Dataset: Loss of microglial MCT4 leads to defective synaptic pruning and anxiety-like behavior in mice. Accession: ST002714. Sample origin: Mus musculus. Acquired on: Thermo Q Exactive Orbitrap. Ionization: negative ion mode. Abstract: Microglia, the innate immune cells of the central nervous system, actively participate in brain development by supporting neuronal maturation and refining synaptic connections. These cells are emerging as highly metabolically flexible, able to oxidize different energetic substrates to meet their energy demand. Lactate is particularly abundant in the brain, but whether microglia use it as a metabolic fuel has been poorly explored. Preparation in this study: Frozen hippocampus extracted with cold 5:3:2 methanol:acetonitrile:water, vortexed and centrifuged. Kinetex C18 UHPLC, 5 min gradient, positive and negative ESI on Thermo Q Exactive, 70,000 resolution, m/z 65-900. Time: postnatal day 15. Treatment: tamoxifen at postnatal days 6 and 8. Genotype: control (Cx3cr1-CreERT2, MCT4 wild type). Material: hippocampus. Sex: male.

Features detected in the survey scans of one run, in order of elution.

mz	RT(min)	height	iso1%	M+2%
187.097	3.41	4.5e3	-	-
213.077	3.41	6.8e3	-	-
100.998	3.43	7.0e4	-	-
97.003	3.43	5.7e4	-	-
123.030	3.43	4.4e4	-	-
103.016	3.43	3.5e4	-	-
106.043	3.43	3.2e4	-	-
293.179	3.43	3.1e4	-	-
150.030	3.43	2.6e4	-	-
111.018	3.43	2.5e4	-	-
202.073	3.43	2.1e4	-	-
165.041	3.43	1.6e4	-	-
133.059	3.43	1.5e4	-	-
148.033	3.43	1.3e4	-	-
119.043	3.43	1.1e4	-	-
536.407	3.43	1.1e4	-	-
109.998	3.43	1.1e4	-	-
160.038	3.43	1.1e4	-	-
139.025	3.43	8.3e3	-	-
819.532	3.43	7.7e3	-	-
100.014	3.43	7.7e3	-	-
765.527	3.43	7.4e3	-	-
827.564	3.43	7.3e3	-	-
133.027	3.43	6.7e3	-	-
115.013	3.44	2.7e4	-	-
116.933	3.44	1.9e4	-	-
148.025	3.44	1.6e4	-	-
158.071	3.44	1.4e4	-	-
187.025	3.44	1.0e4	-	-
688.580	3.44	9.7e3	-	-
100.003	3.44	9.0e3	-	-
126.030	3.44	8.8e3	-	-
84.019	3.44	8.4e3	-	-
237.098	3.44	7.2e3	-	-
203.093	3.44	6.8e3	-	-
158.046	3.46	6.9e4	-	-
144.019	3.46	5.3e4	-	-
186.041	3.46	3.6e4	-	-
128.011	3.46	3.1e4	-	-
121.039	3.46	2.5e4	-	-
144.030	3.46	2.3e4	-	-
183.030	3.46	2.3e4	-	-
125.899	3.46	2.2e4	-	-
158.010	3.46	2.0e4	-	-
209.057	3.46	1.9e4	-	-
166.015	3.46	1.8e4	-	-
162.041	3.46	1.7e4	-	-
177.041	3.46	1.5e4	-	-
169.038	3.46	1.5e4	-	-
225.052	3.46	1.5e4	-	-
194.046	3.46	1.5e4	-	-
241.084	3.46	1.2e4	-	-
235.073	3.46	1.1e4	-	-
121.022	3.46	1.1e4	-	-
140.045	3.46	1.1e4	-	-
129.044	3.46	1.0e4	-	-
172.051	3.46	9.4e3	-	-
250.084	3.46	9.0e3	-	-
237.053	3.46	8.6e3	-	-
174.066	3.46	8.5e3	-	-
211.037	3.46	8.4e3	-	-
224.057	3.46	8.3e3	-	-
214.036	3.46	8.3e3	-	-
172.038	3.46	8.1e3	-	-
117.027	3.46	8.0e3	-	-
118.014	3.46	8.0e3	-	-
80.915	3.46	7.6e3	-	-
216.052	3.46	6.9e3	-	-
188.021	3.46	6.7e3	-	-
147.019	3.46	6.5e3	-	-
131.060	3.46	6.5e3	-	-
180.033	3.47	3.0e4	-	-
135.970	3.47	2.9e4	-	-
133.039	3.47	2.2e4	-	-
169.014	3.47	1.9e4	-	-
757.656	3.47	1.6e4	-	-
116.923	3.47	1.5e4	-	-
221.057	3.47	1.3e4	-	-
116.924	3.47	1.3e4	-	-
223.037	3.47	9.7e3	-	-
213.015	3.47	9.6e3	-	-
193.026	3.47	8.5e3	-	-
142.022	3.47	7.7e3	-	-
379.252	3.48	5.7e4	-	-
445.371	3.48	4.5e4	-	-
319.240	3.48	4.0e4	-	-
329.270	3.48	2.1e4	-	-
162.030	3.48	1.5e4	-	-
321.238	3.48	1.4e4	-	-
85.003	3.48	1.3e4	-	-
154.040	3.48	1.0e4	-	-
201.052	3.48	1.0e4	-	-
191.056	3.48	9.9e3	-	-
156.019	3.48	9.4e3	-	-
195.067	3.48	8.7e3	-	-
77.013	3.49	7.0e3	-	-
239.068	3.50	9.3e3	-	-
236.069	3.50	8.4e3	-	-
192.031	3.50	7.9e3	-	-
143.035	3.50	8.4e4	-	-
